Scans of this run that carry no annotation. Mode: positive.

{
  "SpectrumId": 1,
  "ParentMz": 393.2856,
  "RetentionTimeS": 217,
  "msms": [[71.0493,64],[81.0701,100],[85.0649,86],[93.0702,81],[95.0858,78],[97.0652,67],[107.0860,83],[109.0652,60],[109.1014,88],[111.0808,58],[115.0756,69],[119.0858,73],[121.1014,80],[133.1011,66],[135.1172,73],[159.1170,60],[195.1381,57],[321.2437,79]]
}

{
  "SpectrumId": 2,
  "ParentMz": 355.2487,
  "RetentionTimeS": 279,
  "msms": [[81.0700,34],[93.0702,23],[95.0494,34],[95.0859,38],[97.0651,30],[107.0859,28],[109.0651,24],[109.1014,27],[111.0808,20],[119.0857,21],[121.1014,31],[123.0807,27],[125.0961,21],[135.1168,19],[137.0962,26],[319.2276,24],[337.2372,22],[355.2456,100]]
}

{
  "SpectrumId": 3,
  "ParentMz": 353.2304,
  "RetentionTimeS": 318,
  "msms": [[69.0698,5],[81.0701,7],[85.0649,5],[93.0701,6],[95.0858,9],[97.0651,8],[107.0859,7],[109.0650,7],[109.1016,7],[116.0532,6],[119.0861,5],[121.1012,7],[123.0806,11],[125.0962,11],[133.1011,5],[317.2124,7],[335.2221,8],[353.2313,100]]
}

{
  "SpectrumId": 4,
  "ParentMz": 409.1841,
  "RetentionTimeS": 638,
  "msms": [[55.0546,5],[57.0701,44],[59.9905,17],[72.0810,2],[89.0422,4],[116.0531,78],[128.1433,3],[172.1154,100],[204.0876,23]]
}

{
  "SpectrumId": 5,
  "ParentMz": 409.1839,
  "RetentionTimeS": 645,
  "msms": [[55.0545,4],[57.0701,43],[59.9904,16],[89.0422,4],[116.0531,75],[128.1435,3],[172.1154,100],[204.0877,21]]
}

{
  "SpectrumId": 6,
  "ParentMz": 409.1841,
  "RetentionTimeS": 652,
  "msms": [[55.0545,5],[57.0701,39],[59.9905,15],[89.0422,4],[116.0531,73],[128.1432,2],[172.1154,100],[204.0877,21]]
}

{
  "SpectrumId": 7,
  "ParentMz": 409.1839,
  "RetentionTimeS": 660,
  "msms": [[55.0545,4],[57.0701,41],[59.9905,14],[89.0421,4],[116.0531,73],[128.1436,3],[172.1154,100],[204.0876,24]]
}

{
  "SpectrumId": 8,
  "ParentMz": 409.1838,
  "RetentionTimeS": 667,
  "msms": [[55.0545,4],[57.0701,43],[59.9905,17],[89.0421,5],[116.0531,78],[128.1436,3],[172.1154,100],[204.0876,23]]
}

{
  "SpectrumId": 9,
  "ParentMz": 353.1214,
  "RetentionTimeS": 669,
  "msms": [[55.0545,5],[57.0701,30],[59.9904,13],[72.0808,3],[88.0217,15],[89.0421,5],[116.0530,100],[128.1434,3],[148.0249,10],[172.1153,85],[204.0875,30]]
}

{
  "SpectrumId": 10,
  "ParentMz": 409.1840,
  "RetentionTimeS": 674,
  "msms": [[55.0545,4],[57.0701,41],[59.9904,15],[89.0422,4],[116.0531,76],[128.1433,2],[172.1154,100],[204.0876,22]]
}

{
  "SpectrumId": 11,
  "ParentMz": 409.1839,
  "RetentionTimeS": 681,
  "msms": [[55.0545,4],[57.0701,41],[59.9904,14],[89.0422,4],[116.0531,75],[128.1436,2],[172.1154,100],[204.0876,22]]
}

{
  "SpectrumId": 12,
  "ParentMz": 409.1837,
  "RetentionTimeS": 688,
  "msms": [[55.0545,4],[57.0701,40],[59.9904,15],[89.0422,4],[116.0530,71],[128.1435,2],[172.1154,100],[204.0875,23]]
}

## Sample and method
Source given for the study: Cyanobacteria
Instrument: Q Exactive
Preparation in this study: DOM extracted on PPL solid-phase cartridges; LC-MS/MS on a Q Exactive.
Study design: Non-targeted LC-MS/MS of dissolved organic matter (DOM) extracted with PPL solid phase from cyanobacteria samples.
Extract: PPL solid phase extraction
Material: dissolved organic matter PPL extract
Project: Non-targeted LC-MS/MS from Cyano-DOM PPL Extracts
